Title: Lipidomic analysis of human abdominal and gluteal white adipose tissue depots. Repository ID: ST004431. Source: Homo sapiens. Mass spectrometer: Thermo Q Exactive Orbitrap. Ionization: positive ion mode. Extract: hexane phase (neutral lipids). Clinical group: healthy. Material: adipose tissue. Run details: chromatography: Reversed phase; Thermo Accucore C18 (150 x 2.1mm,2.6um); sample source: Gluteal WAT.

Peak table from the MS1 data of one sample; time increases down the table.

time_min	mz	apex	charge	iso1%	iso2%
23.38	917.797	2.1e5	-	-	-
23.38	923.876	1.9e5	-	-	-
23.38	759.224	1.9e5	-	-	-
23.38	658.511	1.9e5	-	-	-
23.43	880.747	5.0e5	-	-	-
23.43	379.917	2.0e5	-	-	-
23.43	311.258	1.8e5	-	-	-
23.43	384.208	1.8e5	-	-	-
23.43	269.248	1.3e5	-	-	-
23.47	940.869	1.1e6	1	73	-
23.47	855.777	4.1e5	-	-	-
23.47	425.135	1.6e5	-	-	-
23.47	299.110	1.5e5	-	-	-
23.52	821.744	9.5e5	-	-	-
23.52	793.763	6.1e5	1	47	-
23.52	818.724	4.5e5	-	-	-
23.56	932.740	1.4e6	1	66	-
23.56	876.838	1.3e6	1	63	-
23.56	933.947	1.1e6	-	-	-
23.56	1155.028	7.3e5	1	76	-
23.56	631.567	6.7e5	1	46	-
23.56	1022.792	5.8e5	1	62	-
23.56	1102.997	3.4e5	-	-	-
23.56	889.805	2.6e5	-	-	-
23.56	989.932	2.3e5	-	-	-
23.56	998.783	2.0e5	-	-	-
23.56	265.216	1.4e5	-	-	-
23.56	629.555	1.3e5	-	-	-
23.60	1073.791	6.3e5	1	79	-
23.60	1004.917	5.5e5	1	68	-
23.60	1141.789	5.0e5	1	74	-
23.60	768.708	2.5e5	-	-	-
23.60	728.517	2.4e5	-	-	-
23.60	1159.981	2.3e5	1	80	-
23.65	603.535	1.2e6	1	45	-
23.65	932.991	1.0e6	-	-	-
23.65	995.782	7.1e5	-	-	-
23.65	1181.045	4.0e5	1	83	-
23.65	1133.966	2.6e5	1	68	-
23.65	420.333	2.5e5	-	-	-
23.65	931.946	2.5e5	-	-	-
23.65	1036.925	2.4e5	-	-	-
23.65	1131.756	2.0e5	-	-	-
23.65	772.543	1.6e5	-	-	-
23.69	1129.013	7.9e5	1	78	-
23.69	824.807	4.8e5	1	79	-
23.69	921.826	3.5e5	1	77	-
23.69	285.243	1.6e5	-	-	-
23.74	893.796	1.0e6	1	59	-
23.74	942.886	9.6e5	1	71	-
23.74	516.427	9.4e5	-	-	-
23.74	977.851	6.9e5	-	-	-
23.74	966.887	3.2e5	-	-	-
23.74	968.899	2.9e5	-	-	-
23.74	819.729	2.4e5	-	-	-
23.74	439.383	1.9e5	-	-	-
23.74	829.724	1.4e5	-	-	-
23.78	850.824	1.4e6	-	-	-
23.78	998.911	9.8e5	1	67	-
23.78	834.756	2.9e5	-	-	-
23.78	380.338	2.6e5	-	-	-
23.78	1064.768	2.5e5	-	-	-
23.78	393.291	1.8e5	-	-	-
23.78	838.782	1.7e5	-	-	-
23.78	401.217	1.6e5	-	-	-
23.78	644.495	1.2e5	-	-	-
23.82	937.890	4.0e5	-	-	-
23.82	1037.751	2.7e5	1	87	-
23.82	284.331	2.6e5	-	-	-
23.82	527.436	2.3e5	-	-	-
23.82	293.196	2.1e5	-	-	-
23.82	388.255	1.6e5	-	-	-
23.82	863.754	1.5e5	-	-	-
23.87	969.763	1.0e6	1	65	50
23.87	1047.780	8.8e5	1	71	-
23.87	996.780	7.5e5	1	63	-
23.87	978.907	7.1e5	1	71	-
23.87	1115.769	7.0e5	1	52	-
23.87	1104.001	3.1e5	-	-	-
23.87	1184.758	1.9e5	-	-	-
23.87	597.442	1.6e5	-	-	-
23.91	906.997	6.8e5	1	56	-
23.91	496.422	3.4e5	-	-	-
23.91	907.049	3.4e5	-	-	-
23.91	1105.736	2.8e5	1	88	49
23.91	565.568	2.4e5	-	-	-
23.91	835.760	2.3e5	-	-	-
23.91	489.399	2.3e5	-	-	-
23.91	674.412	2.2e5	-	-	-
23.91	553.415	1.9e5	-	-	-
23.96	403.233	2.8e5	-	-	-
24.00	867.779	8.1e5	1	69	-
24.00	1169.042	1.7e5	-	-	-
24.05	824.808	5.4e5	1	53	-
24.05	680.482	3.3e5	-	-	-
24.05	873.828	3.0e5	-	-	-
24.05	263.237	1.4e5	-	-	-
24.05	363.253	1.1e5	-	-	-
24.05	268.199	1.1e5	-	-	-
24.09	591.572	9.9e5	1	41	-
24.09	967.809	3.5e5	1	88	-
24.09	874.828	2.7e5	-	-	-
24.09	328.357	1.2e5	-	-	-
24.13	880.924	9.2e5	1	66	-
24.13	924.805	6.0e5	-	-	-
24.13	880.906	5.9e5	1	51	-
24.13	923.803	5.4e5	-	-	-
24.13	313.274	5.1e5	-	-	-
24.13	904.757	3.1e5	-	-	-
24.13	943.747	2.7e5	-	-	-
24.13	758.223	2.6e5	-	-	-
24.13	881.952	2.4e5	-	-	-
24.13	252.189	1.6e5	-	-	-
24.13	1143.027	1.4e5	-	-	-
24.13	772.544	1.3e5	-	-	-
24.18	579.536	1.3e6	1	42	-
24.18	977.852	6.6e5	1	72	-
24.18	1007.841	6.0e5	-	-	-
24.18	836.771	3.7e5	-	-	-
24.18	952.889	3.5e5	-	-	-
24.18	1021.764	2.8e5	-	-	-
24.18	1040.997	2.7e5	-	-	-
24.18	269.248	1.5e5	-	-	-
24.22	836.808	8.9e5	1	65	-
24.22	1017.882	4.3e5	1	67	-
24.22	841.763	3.7e5	1	57	-
24.22	365.106	1.6e5	-	-	-
24.22	810.753	1.4e5	-	-	-
24.22	647.384	1.3e5	-	-	-
24.27	565.555	6.1e5	1	52	-
24.27	847.812	5.3e5	1	57	-
24.31	942.885	1.1e6	1	63	-
24.31	941.794	7.8e5	1	63	-
24.31	968.902	3.4e5	-	-	-
24.31	947.840	3.3e5	1	74	-
24.31	915.778	3.2e5	-	-	-
24.36	1183.059	3.6e5	1	87	32
24.36	969.907	3.5e5	-	-	-
24.36	425.135	2.1e5	-	-	-
24.36	1188.014	1.8e5	-	-	-
24.36	869.706	1.2e5	-	-	-
24.40	897.787	1.1e6	-	-	-
24.40	908.777	9.1e5	-	-	-
24.40	1131.025	4.2e5	1	74	-
24.40	825.696	2.9e5	-	-	-
24.40	1135.980	2.2e5	1	84	-
24.40	385.179	1.6e5	-	-	-
24.40	493.123	1.2e5	-	-	-
24.44	855.741	6.8e5	1	54	-
24.44	878.855	4.7e5	1	63	-
24.44	357.147	4.6e5	-	-	-
24.44	371.163	3.3e5	-	-	-
24.44	923.746	1.9e5	-	-	-
24.44	829.726	1.6e5	-	-	-
24.44	836.735	1.4e5	-	-	-
24.44	376.270	1.2e5	-	-	-
24.49	890.818	4.1e5	-	-	-
24.49	865.805	1.5e5	-	-	-
24.49	401.218	1.1e5	-	-	-
24.53	1157.042	7.5e5	1	71	-
24.53	1033.838	6.0e5	1	68	-
24.53	1161.998	3.8e5	1	72	-
24.53	904.870	3.0e5	-	-	-
24.53	661.612	2.8e5	-	-	-
24.53	1032.953	1.9e5	-	-	-
24.53	273.262	1.3e5	-	-	-
24.53	863.754	1.2e5	-	-	-
24.53	442.370	1.2e5	-	-	-
24.58	1005.882	3.9e5	1	72	-
24.58	960.976	3.5e5	-	-	-
24.62	949.855	9.7e5	1	62	-
24.62	970.915	8.0e5	1	68	-
24.62	1007.833	7.4e5	1	72	31
24.62	921.825	4.4e5	1	59	-
24.62	975.869	3.4e5	1	66	-
24.67	272.259	6.8e5	-	-	-
24.67	544.458	3.9e5	-	-	-
24.67	770.852	1.7e5	-	-	-
24.67	439.151	1.4e5	-	-	-
24.71	702.865	2.6e5	-	-	-
24.71	852.839	2.1e5	-	-	-
24.71	916.796	1.9e5	-	-	-
24.71	681.484	1.7e5	-	-	-
24.76	934.979	6.9e5	1	61	-
24.76	1008.829	4.0e5	-	-	-
24.76	891.785	2.6e5	-	-	-
24.76	1075.807	1.8e5	-	-	-
24.76	1024.816	1.6e5	-	-	-
24.76	651.868	1.6e5	-	-	-
24.76	939.936	1.5e5	-	-	-
24.76	425.366	1.4e5	-	-	-
24.76	719.855	1.2e5	-	-	-
24.76	702.537	1.2e5	-	-	-
24.76	869.699	1.1e5	-	-	-
24.80	605.552	2.4e5	-	-	-
24.80	997.797	1.8e5	-	-	-
24.85	388.255	1.2e5	-	-	-
24.89	890.856	8.8e5	1	62	-
24.89	895.811	5.0e5	1	61	-
24.89	460.365	8.4e4	-	-	-
